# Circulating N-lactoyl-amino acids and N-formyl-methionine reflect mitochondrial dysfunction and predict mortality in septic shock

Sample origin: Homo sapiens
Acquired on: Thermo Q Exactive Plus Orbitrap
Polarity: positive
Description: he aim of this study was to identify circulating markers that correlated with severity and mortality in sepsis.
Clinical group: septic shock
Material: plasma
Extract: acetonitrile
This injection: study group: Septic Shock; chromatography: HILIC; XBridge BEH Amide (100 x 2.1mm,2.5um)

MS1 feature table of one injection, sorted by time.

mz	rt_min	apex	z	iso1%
183.069	3.77	1.4e5	-	-
218.085	3.77	1.3e5	-	-
187.071	3.77	1.3e5	-	-
544.312	3.77	1.2e5	-	-
238.107	3.77	1.2e5	-	-
204.030	3.77	1.2e5	-	-
190.144	3.77	1.2e5	-	-
331.107	3.77	1.1e5	-	-
340.197	3.77	1.0e5	-	-
160.061	3.77	9.1e4	-	-
196.061	3.79	1.5e6	1	11
323.171	3.79	5.7e5	-	-
278.033	3.79	4.1e5	-	-
224.059	3.79	3.6e5	-	-
505.907	3.79	3.5e5	-	-
394.172	3.79	3.5e5	-	-
268.118	3.79	3.3e5	-	-
454.316	3.79	3.1e5	1	34
75.055	3.79	2.2e5	-	-
142.086	3.79	2.0e5	-	-
104.071	3.79	1.8e5	-	-
490.101	3.79	1.8e5	-	-
258.081	3.79	1.2e5	-	-
275.106	3.79	1.2e5	-	-
144.982	3.79	1.2e5	-	-
90.055	3.79	8.5e4	-	-
270.109	3.79	8.3e4	-	-
287.201	3.79	7.5e4	-	-
244.066	3.81	1.2e6	-	-
122.081	3.81	9.1e5	-	-
252.125	3.81	8.2e5	-	-
254.220	3.81	5.2e5	-	-
364.196	3.81	4.9e5	1	17
150.113	3.81	4.4e5	-	-
85.028	3.81	4.2e5	-	-
80.948	3.81	4.1e5	-	-
156.077	3.81	2.8e5	-	-
229.155	3.81	2.8e5	-	-
251.075	3.81	2.5e5	-	-
212.113	3.81	2.4e5	-	-
324.146	3.81	2.3e5	-	-
286.140	3.81	2.3e5	-	-
153.030	3.81	2.1e5	-	-
170.056	3.81	2.1e5	-	-
135.117	3.81	2.1e5	-	-
153.127	3.81	2.0e5	-	-
251.129	3.81	2.0e5	-	-
256.224	3.81	1.9e5	-	-
413.070	3.81	1.8e5	-	-
347.170	3.81	1.8e5	-	-
328.212	3.81	1.8e5	-	-
187.097	3.81	1.7e5	-	-
107.086	3.81	1.6e5	-	-
311.149	3.81	1.3e5	-	-
393.223	3.81	1.3e5	-	-
180.087	3.81	1.2e5	-	-
142.098	3.81	1.2e5	-	-
89.035	3.81	9.7e4	-	-
230.102	3.81	9.7e4	-	-
155.070	3.81	8.9e4	-	-
172.078	3.81	8.8e4	-	-
272.070	3.81	8.7e4	-	-
282.115	3.81	8.2e4	-	-
237.149	3.81	7.6e4	-	-
166.050	3.81	7.5e4	-	-
137.046	3.82	8.4e5	-	-
138.055	3.82	6.4e5	-	-
555.310	3.82	5.7e5	1	31
180.102	3.82	4.9e5	1	15
146.118	3.82	4.7e5	-	-
270.135	3.82	4.6e5	-	-
287.100	3.82	3.8e5	1	16
314.088	3.82	3.1e5	-	-
100.112	3.82	3.1e5	-	-
337.142	3.82	3.0e5	-	-
240.087	3.82	2.2e5	-	-
189.069	3.82	2.2e5	-	-
156.113	3.82	2.0e5	-	-
132.102	3.82	1.7e5	-	-
269.139	3.82	1.5e5	-	-
484.244	3.82	1.2e5	-	-
408.179	3.82	1.1e5	-	-
241.056	3.82	9.8e4	-	-
301.097	3.82	9.1e4	-	-
360.967	3.84	1.5e6	1	17
162.055	3.84	1.3e6	-	-
302.196	3.84	7.9e5	1	19
264.054	3.84	6.8e5	-	-
146.027	3.84	5.0e5	-	-
274.119	3.84	4.0e5	-	-
298.115	3.84	3.4e5	-	-
531.310	3.84	3.4e5	-	-
308.018	3.84	3.1e5	-	-
355.114	3.84	2.8e5	-	-
346.064	3.84	2.6e5	-	-
229.118	3.84	2.5e5	-	-
269.088	3.84	2.4e5	-	-
782.830	3.84	2.3e5	-	-
82.945	3.84	2.1e5	-	-
231.134	3.84	2.0e5	-	-
173.103	3.84	2.0e5	-	-
233.056	3.84	2.0e5	-	-
96.922	3.84	1.6e5	-	-
144.045	3.84	1.5e5	-	-
119.086	3.84	1.3e5	-	-
220.119	3.84	1.2e5	-	-
168.113	3.84	1.2e5	-	-
154.061	3.84	1.0e5	-	-
184.097	3.84	1.0e5	-	-
350.087	3.84	9.0e4	-	-
152.043	3.84	7.7e4	-	-
652.733	3.86	1.5e6	-	-
727.835	3.86	1.3e6	1	16
645.818	3.86	6.0e5	-	-
206.118	3.86	2.7e5	-	-
157.948	3.86	2.3e5	-	-
173.092	3.86	2.3e5	-	-
553.294	3.86	2.2e5	-	-
433.233	3.86	1.8e5	-	-
74.756	3.86	1.7e5	-	-
338.087	3.86	1.7e5	-	-
654.733	3.86	1.2e5	-	-
674.809	3.86	1.2e5	-	-
285.145	3.86	9.9e4	-	-
295.122	3.86	9.7e4	-	-
318.957	3.86	9.5e4	-	-
247.168	3.86	9.2e4	-	-
535.247	3.86	8.3e4	-	-
539.248	3.86	8.3e4	-	-
147.003	3.86	7.6e4	-	-
95.085	3.88	1.0e6	1	8
257.226	3.88	7.6e5	1	17
436.244	3.88	2.8e5	1	28
87.319	3.88	1.3e5	-	-
119.086	3.90	8.9e5	1	12
118.065	3.90	2.6e5	-	-
319.223	3.90	2.4e5	-	-
206.150	3.90	1.9e5	-	-
245.096	3.90	1.9e5	-	-
274.165	3.90	1.9e5	-	-
136.112	3.90	1.3e5	-	-
170.908	3.90	1.3e5	-	-
137.096	3.92	1.2e6	1	11
162.076	3.92	1.1e6	-	-
430.316	3.92	8.0e5	1	21
173.130	3.92	6.6e5	-	-
109.101	3.92	6.4e5	1	7
155.107	3.92	6.2e5	1	9
343.259	3.92	5.8e5	1	21
431.181	3.92	4.8e5	1	32
152.071	3.92	4.8e5	-	-
658.741	3.92	3.7e5	-	-
93.070	3.92	2.8e5	-	-
333.202	3.92	2.2e5	-	-
880.940	3.92	1.6e5	-	-
173.372	3.92	1.4e5	-	-
431.221	3.92	1.3e5	-	-
81.070	3.92	1.2e5	-	-
630.386	3.92	9.8e4	-	-
660.007	3.92	9.6e4	-	-
150.055	3.92	9.3e4	-	-
168.066	3.94	1.5e6	1	10
376.269	3.94	4.2e5	1	27
326.196	3.94	3.7e5	1	14
210.089	3.94	3.7e5	-	-
134.027	3.94	2.8e5	-	-
235.142	3.94	2.6e5	-	-
230.186	3.94	2.3e5	-	-
224.128	3.94	2.2e5	-	-
216.097	3.94	1.9e5	-	-
134.060	3.94	1.9e5	-	-
88.022	3.94	1.7e5	-	-
220.129	3.94	1.6e5	-	-
365.241	3.94	1.5e5	-	-
106.065	3.94	1.2e5	-	-
319.129	3.94	1.1e5	-	-
544.305	3.94	1.1e5	-	-
170.081	3.94	9.8e4	-	-
112.112	3.94	8.5e4	-	-
110.097	3.94	8.2e4	-	-
390.176	3.96	4.5e5	1	23
214.144	3.96	3.8e5	-	-
412.158	3.96	2.8e5	1	21
263.103	3.96	2.0e5	-	-
313.101	3.96	1.1e5	-	-
153.074	3.96	1.0e5	-	-
226.119	3.96	8.2e4	-	-
448.229	3.96	8.2e4	-	-
174.113	3.98	1.2e6	-	-
182.081	3.98	3.2e5	-	-
501.263	3.98	3.1e5	1	43
196.094	3.98	2.7e5	-	-
238.071	3.98	1.4e5	-	-
236.998	3.98	1.1e5	-	-
176.092	3.98	8.2e4	-	-
172.072	4.00	9.3e5	-	-
553.264	4.00	5.4e5	1	28
160.133	4.00	3.7e5	-	-
183.069	4.00	3.3e5	-	-
325.176	4.00	2.7e5	1	19
73.076	4.00	1.9e5	-	-
205.051	4.00	1.8e5	-	-
174.998	4.00	1.6e5	-	-
374.254	4.00	1.5e5	-	-
275.106	4.00	1.4e5	-	-
416.592	4.00	1.3e5	-	-
164.071	4.00	1.2e5	-	-
159.027	4.00	1.2e5	-	-
162.022	4.00	9.6e4	-	-
287.124	4.00	9.4e4	-	-
347.158	4.00	8.7e4	-	-
290.196	4.02	2.3e5	-	-
586.213	4.02	1.8e5	-	-
251.128	4.02	1.5e5	-	-
309.181	4.02	1.3e5	-	-
380.256	4.02	1.2e5	-	-
260.070	4.02	1.1e5	-	-
146.060	4.04	8.4e5	1	16
428.301	4.04	5.0e5	1	22
224.103	4.04	3.9e5	-	-
818.867	4.04	3.6e5	1	29
104.992	4.04	2.8e5	-	-
255.055	4.04	2.6e5	-	-
199.001	4.04	2.1e5	-	-
265.035	4.04	1.9e5	-	-
346.222	4.04	1.7e5	-	-
189.087	4.04	9.3e4	-	-
200.997	4.04	8.1e4	-	-
159.092	4.06	1.6e6	-	-
539.333	4.06	8.9e5	1	28
312.119	4.06	8.3e5	-	-
132.081	4.06	7.0e5	-	-
160.037	4.06	5.1e5	-	-
176.038	4.06	4.7e5	-	-
462.197	4.06	4.4e5	-	-
206.095	4.06	3.9e5	-	-
330.118	4.06	3.4e5	-	-
176.128	4.06	3.2e5	-	-
467.153	4.06	2.4e5	-	-
481.279	4.06	2.4e5	-	-
431.169	4.06	2.2e5	-	-
149.023	4.06	2.2e5	-	-
437.013	4.06	2.0e5	-	-
139.052	4.06	1.9e5	-	-
143.073	4.06	1.9e5	-	-
157.076	4.06	1.7e5	-	-
117.057	4.06	1.5e5	-	-
115.054	4.06	1.4e5	-	-
462.233	4.06	1.2e5	-	-
142.065	4.06	1.1e5	-	-
409.187	4.08	1.5e6	1	26
146.060	4.08	1.4e6	1	10
611.344	4.08	9.7e5	1	30
565.262	4.08	9.6e5	1	25
144.081	4.08	8.8e5	1	12
180.102	4.08	6.6e5	1	13
498.306	4.08	5.0e5	1	28
130.065	4.08	4.3e5	-	-
120.075	4.08	4.0e5	-	-
779.856	4.08	4.0e5	-	-
747.370	4.08	3.8e5	-	-
503.262	4.08	3.6e5	-	-
646.358	4.08	3.4e5	-	-
285.144	4.08	3.0e5	-	-
170.060	4.08	2.7e5	-	-
273.065	4.08	2.6e5	-	-
323.196	4.08	2.6e5	-	-
587.244	4.08	2.5e5	-	-
519.235	4.08	1.5e5	-	-
74.023	4.08	1.4e5	-	-
268.104	4.08	1.2e5	-	-
156.102	4.08	8.3e4	-	-
355.186	4.08	7.9e4	-	-
212.103	4.08	7.8e4	-	-
78.034	4.08	7.6e4	-	-
97.040	4.08	7.4e4	-	-
107.049	4.10	1.5e6	1	9
126.012	4.10	1.1e6	-	-
297.005	4.10	6.0e5	-	-
260.047	4.10	6.0e5	-	-
708.359	4.10	3.5e5	-	-
317.103	4.10	3.4e5	-	-
470.228	4.10	2.2e5	-	-
675.324	4.10	2.0e5	-	-
115.039	4.10	1.8e5	-	-
125.004	4.10	1.7e5	-	-
119.073	4.10	1.7e5	-	-
135.003	4.10	1.5e5	-	-
436.122	4.10	1.2e5	-	-
453.151	4.10	1.1e5	-	-
97.028	4.10	9.4e4	-	-
173.075	4.10	8.7e4	-	-
641.317	4.10	7.6e4	-	-
167.084	4.12	1.1e6	-	-
91.054	4.12	9.8e5	1	10
190.086	4.12	6.2e5	-	-
77.038	4.12	4.3e5	-	-
207.113	4.12	4.2e5	-	-
93.070	4.12	3.0e5	-	-
668.400	4.12	2.4e5	-	-
148.076	4.12	1.9e5	-	-
74.024	4.12	1.8e5	-	-
609.328	4.12	1.4e5	-	-
321.181	4.12	1.3e5	-	-
691.318	4.12	1.2e5	-	-
608.344	4.12	1.1e5	-	-
435.164	4.12	9.6e4	-	-
257.063	4.12	9.6e4	-	-
385.219	4.12	8.4e4	-	-
311.160	4.12	8.3e4	-	-
110.071	4.12	8.3e4	-	-
210.050	4.14	1.4e6	-	-
136.076	4.14	1.3e6	1	12
247.048	4.14	1.2e6	1	11
74.071	4.14	1.1e6	-	-
198.062	4.14	5.3e5	-	-
275.124	4.14	5.3e5	-	-
593.333	4.14	4.6e5	1	48
316.114	4.14	4.5e5	-	-
163.086	4.14	4.2e5	-	-
115.075	4.14	4.0e5	-	-
617.331	4.14	3.9e5	1	36
174.055	4.14	2.8e5	-	-
475.247	4.14	2.8e5	-	-
234.167	4.14	2.7e5	-	-
297.106	4.14	2.6e5	-	-
136.022	4.14	2.1e5	-	-
102.046	4.14	1.9e5	-	-
188.176	4.14	1.8e5	-	-
210.090	4.14	1.7e5	-	-
338.096	4.14	1.7e5	-	-
306.986	4.14	1.6e5	-	-
105.070	4.14	1.5e5	-	-
243.134	4.14	1.4e5	-	-
130.097	4.14	1.4e5	-	-
236.171	4.14	1.2e5	-	-
483.123	4.14	1.1e5	-	-
470.095	4.14	1.1e5	-	-
257.113	4.14	1.0e5	-	-
104.062	4.14	1.0e5	-	-
313.079	4.14	9.2e4	-	-
214.088	4.14	7.6e4	-	-
833.478	4.14	7.6e4	-	-
646.416	4.16	8.9e5	1	43
253.056	4.16	8.8e5	1	10
534.312	4.16	7.5e5	1	31
319.069	4.16	6.5e5	-	-
85.028	4.16	5.2e5	-	-
220.064	4.16	4.2e5	-	-
513.299	4.16	4.1e5	1	31
578.338	4.16	3.3e5	-	-
794.469	4.16	3.0e5	1	44
130.050	4.16	2.7e5	-	-
339.166	4.16	2.2e5	-	-
666.386	4.16	2.2e5	-	-
406.207	4.16	2.1e5	-	-
167.260	4.16	1.8e5	-	-
164.925	4.16	1.8e5	-	-
202.107	4.16	1.8e5	-	-
120.066	4.16	1.4e5	-	-
233.152	4.16	1.4e5	-	-
399.325	4.16	1.2e5	-	-
447.196	4.16	1.0e5	-	-
71.049	4.16	8.9e4	-	-
477.213	4.16	7.8e4	-	-
296.149	4.18	1.6e6	-	-
263.110	4.18	1.5e6	1	9
149.019	4.18	5.9e5	-	-
651.371	4.18	4.3e5	1	36
241.128	4.18	2.9e5	-	-
664.369	4.18	2.6e5	1	59
228.027	4.18	2.3e5	-	-
242.046	4.18	2.3e5	-	-
416.191	4.18	2.2e5	-	-
629.389	4.18	2.0e5	-	-
673.352	4.18	1.8e5	-	-
300.180	4.18	1.7e5	-	-
203.053	4.18	1.6e5	-	-
397.111	4.18	1.5e5	-	-
448.113	4.18	9.1e4	-	-
99.067	4.18	8.3e4	-	-
417.336	4.18	8.2e4	-	-
495.241	4.18	7.7e4	-	-
154.061	4.20	1.6e6	-	-
173.092	4.20	1.6e6	1	7
256.118	4.20	1.0e6	1	11
268.090	4.20	7.4e5	-	-
154.050	4.20	4.5e5	-	-
326.146	4.20	4.2e5	-	-
283.165	4.20	3.8e5	-	-
158.118	4.20	2.8e5	-	-
591.317	4.20	2.7e5	1	40
363.126	4.20	2.6e5	-	-
261.094	4.20	2.5e5	-	-
284.064	4.20	2.2e5	-	-
309.142	4.20	2.0e5	-	-
203.139	4.20	1.9e5	-	-
211.053	4.20	1.5e5	-	-
219.097	4.20	1.3e5	-	-
260.076	4.20	1.3e5	-	-
